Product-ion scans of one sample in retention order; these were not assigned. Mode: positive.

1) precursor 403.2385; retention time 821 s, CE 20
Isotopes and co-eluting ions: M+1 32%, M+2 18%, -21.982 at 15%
M/Z: 57.068 143.085 146.952 168.853 170.032 174.006 184.070 206.066 243.953 255.805 291.347 335.172 338.878 340.013 355.102 388.733 398.944 403.239
I: 100 32 8 8 8 8 51 8 8 8 8 32 8 8 8 8 8 77

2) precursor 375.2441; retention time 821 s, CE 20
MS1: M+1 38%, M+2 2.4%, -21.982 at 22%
M/Z: 67.053 87.949 113.004 139.058 151.868 177.123 184.076 193.800 195.141 204.775 243.153 268.959 296.122 310.313 324.067 342.105 375.243
I: 13 2 2 2 2 7 7 2 2 2 9 2 6 2 2 11 100

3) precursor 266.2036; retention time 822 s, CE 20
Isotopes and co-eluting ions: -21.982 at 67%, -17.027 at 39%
M/Z: 45.032 106.045 161.182 199.917 245.965
I: 16 100 16 16 16

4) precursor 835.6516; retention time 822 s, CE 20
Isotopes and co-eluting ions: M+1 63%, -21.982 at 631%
M/Z: 146.979 157.099 184.072 237.222 463.216 605.545 650.573 651.525 651.567 652.585 653.595 776.591 782.680 787.876 801.457 833.568 833.637 835.649
I: 31 43 57 34 26 27 63 40 28 80 61 25 26 28 24 33 28 100

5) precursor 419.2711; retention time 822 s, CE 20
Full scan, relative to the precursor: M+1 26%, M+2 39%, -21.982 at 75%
M/Z: 114.984 158.194 177.019 184.070 195.951 202.937 216.918 217.926 221.147 229.032 247.238 293.131 294.991 334.167 360.317 361.325 365.261 419.272
I: 11 3 12 12 4 3 6 6 3 11 11 13 15 6 4 10 11 100

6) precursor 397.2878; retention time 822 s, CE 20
M/Z: 43.053 44.252 45.033 71.083 73.026 89.058 105.066 121.062 124.995 173.054 183.913 185.093 259.337 262.250 264.267 295.190 318.101 319.102
I: 100 33 38 80 26 40 55 77 45 30 14 18 10 39 67 28 41 13

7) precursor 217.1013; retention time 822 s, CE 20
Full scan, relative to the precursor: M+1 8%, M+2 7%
M/Z: 55.980 92.940 151.065 203.135 217.101
I: 14 14 14 100 70

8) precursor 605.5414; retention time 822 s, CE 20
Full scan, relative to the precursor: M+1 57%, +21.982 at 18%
M/Z: 41.038 50.915 76.056 86.915 95.084 116.011 136.063 137.993 155.184 157.058 167.987 173.041 293.226 350.741 398.063 521.506 603.531 605.541
I: 24 5 5 5 15 5 22 5 5 5 14 5 19 5 19 13 21 100

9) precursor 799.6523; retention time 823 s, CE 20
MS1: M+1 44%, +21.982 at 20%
M/Z: 60.079 102.895 124.997 135.115 184.069 185.074 194.998 195.025 207.999 264.262 341.303 350.965 355.306 366.134 422.107 537.501 617.541 797.571
I: 14 11 8 8 100 9 9 10 10 6 8 6 7 7 11 9 5 12

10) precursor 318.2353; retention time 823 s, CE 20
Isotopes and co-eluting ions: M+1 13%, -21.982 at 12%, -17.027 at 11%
M/Z: 61.903 62.054 75.026 112.017 123.111 131.975 139.071 178.936 179.893 223.927 227.043 260.746 293.893 294.360 310.806 318.235
I: 14 14 59 14 14 14 70 14 14 14 14 14 14 14 14 100

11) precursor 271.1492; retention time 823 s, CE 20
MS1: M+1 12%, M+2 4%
M/Z: 40.066 52.962 110.973 128.061 156.070 159.192 191.768 247.758
I: 19 19 19 70 100 19 19 19

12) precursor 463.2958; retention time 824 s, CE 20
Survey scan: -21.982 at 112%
M/Z: 56.923 64.970 119.083 126.098 127.033 136.045 149.017 179.961 184.070 189.226 252.063 263.234 339.920 350.270 367.181 369.390 447.207 463.296
I: 7 7 35 27 32 25 7 7 25 7 35 11 29 25 33 10 17 100

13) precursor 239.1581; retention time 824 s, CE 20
M/Z: 45.032 45.861 54.236 73.417 78.290 86.587 91.426 104.540 112.366 116.346 150.783 173.290 227.024
I: 100 100 100 100 100 100 100 100 100 100 100 100 100

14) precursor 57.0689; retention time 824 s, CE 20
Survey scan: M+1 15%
M/Z: 53.377
I: 100

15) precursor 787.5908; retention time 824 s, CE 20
M/Z: 184.071 185.074 787.595
I: 100 8 9

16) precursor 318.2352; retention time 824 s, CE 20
M/Z: 59.051 112.984 116.835 123.118 144.931 146.830 177.027 200.969 211.215 217.029 231.971 233.828 238.903 260.079 318.233
I: 20 5 5 5 5 5 23 29 5 5 5 5 20 26 100

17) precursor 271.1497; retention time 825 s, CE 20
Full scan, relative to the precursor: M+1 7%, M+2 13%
M/Z: 43.064 45.032 61.909 100.905 149.084 216.109
I: 62 100 24 24 24 51

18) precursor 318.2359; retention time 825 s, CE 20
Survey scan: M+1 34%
M/Z: 43.959 55.066 58.981 77.879 82.883 84.977 92.080 134.146 154.193 171.214 221.893 232.971 272.248 296.775 318.233
I: 6 6 6 6 6 6 6 6 6 6 6 27 6 6 100

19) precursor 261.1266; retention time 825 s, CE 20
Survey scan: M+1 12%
M/Z: 55.056 57.069 105.067 118.975 145.100 217.987 261.127
I: 19 40 16 6 25 16 100

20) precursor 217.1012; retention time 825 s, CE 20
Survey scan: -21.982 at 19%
M/Z: 43.065 43.950 55.912 55.936 81.981
I: 100 18 18 68 18

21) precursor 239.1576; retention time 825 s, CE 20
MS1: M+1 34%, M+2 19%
M/Z: 70.992 125.071 150.001 182.006 210.786
I: 100 100 100 100 100

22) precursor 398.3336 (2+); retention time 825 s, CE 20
M/Z: 44.048 46.036 53.002 57.069 59.048 61.038 73.029 98.983 124.998 133.084 135.089 136.932 184.070 240.096 262.248 264.264 318.104 321.197
I: 26 33 19 40 19 48 17 19 19 28 19 18 100 18 17 30 68 33

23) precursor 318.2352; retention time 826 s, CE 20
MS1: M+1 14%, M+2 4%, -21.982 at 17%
M/Z: 45.032 55.004 71.081 93.993 98.046 104.864 144.028 145.053 146.117 197.913 228.822 262.055 288.009
I: 100 30 30 30 30 30 30 30 30 30 30 30 30

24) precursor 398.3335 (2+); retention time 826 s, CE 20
M/Z: 41.039 43.054 45.032 45.039 57.069 61.039 70.073 73.027 82.067 121.064 124.995 133.083 165.089 175.075 177.090 184.071 295.191 318.104
I: 24 37 49 15 39 31 17 16 16 24 31 16 17 18 16 100 24 17

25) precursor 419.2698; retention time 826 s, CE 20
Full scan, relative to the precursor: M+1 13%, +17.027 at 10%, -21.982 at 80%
M/Z: 63.920 83.084 115.977 128.941 134.035 140.994 150.979 184.070 188.908 202.915 222.016 260.171 299.206 313.271 315.145 315.872 358.855 419.268
I: 3 22 3 3 5 9 9 12 19 3 7 13 3 10 4 16 14 100

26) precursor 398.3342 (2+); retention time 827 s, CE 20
M/Z: 43.054 45.034 62.980 75.042 83.084 86.105 110.971 121.065 124.997 135.120 158.135 183.101 184.071 249.256 264.265 318.111 319.108 448.334
I: 62 26 15 19 18 24 16 40 39 17 17 30 100 14 49 14 21 16

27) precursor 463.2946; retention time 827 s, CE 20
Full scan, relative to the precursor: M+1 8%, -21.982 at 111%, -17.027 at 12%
M/Z: 59.929 66.982 68.088 92.113 156.908 192.908 215.008 217.092 254.297 268.217 271.216 275.160 325.143 385.942 408.186 424.788 461.249 463.296
I: 21 4 4 4 22 4 22 10 4 4 4 4 13 4 4 22 14 100

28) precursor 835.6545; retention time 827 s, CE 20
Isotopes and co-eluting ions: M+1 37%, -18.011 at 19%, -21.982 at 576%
M/Z: 146.980 184.070 185.161 576.495 597.473 650.506 650.571 651.513 652.512 652.589 653.605 654.609 769.793 776.580 824.774 833.559 833.632 835.647
I: 30 68 34 23 23 27 45 47 19 100 25 21 44 29 22 21 45 58

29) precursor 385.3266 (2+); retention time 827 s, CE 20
M/Z: 45.039 50.950 51.628 54.041 65.468 69.069 69.950 73.652 111.688 124.997 147.469 159.843 169.594 176.348 184.073 265.270 387.259 443.214
I: 24 9 9 40 9 100 9 9 9 50 9 9 9 9 31 41 47 39

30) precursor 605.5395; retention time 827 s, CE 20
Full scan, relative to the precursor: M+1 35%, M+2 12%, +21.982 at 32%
M/Z: 57.068 59.011 66.072 149.197 150.868 167.110 176.173 293.137 321.274 325.898 341.304 354.232 355.215 361.325 367.964 398.360 468.260 605.539
I: 77 20 20 20 20 20 20 20 66 20 84 20 66 20 20 82 100 66

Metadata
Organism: Homo sapiens
Instrument: Bruker TIMS tof MS
Sample: material: urine; extract: untreated raw urine; chromatography: Reversed phase; Bruker Intensity Solo 1.8 C18-2 (2.1 × 100 mm 1.8 μm 90 Å); sample source: Urine; factor: Metabolite peak Area
Data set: Evaluation of FASP protocol for a mass spectrometry based multiomics analysis of urine sample
Repository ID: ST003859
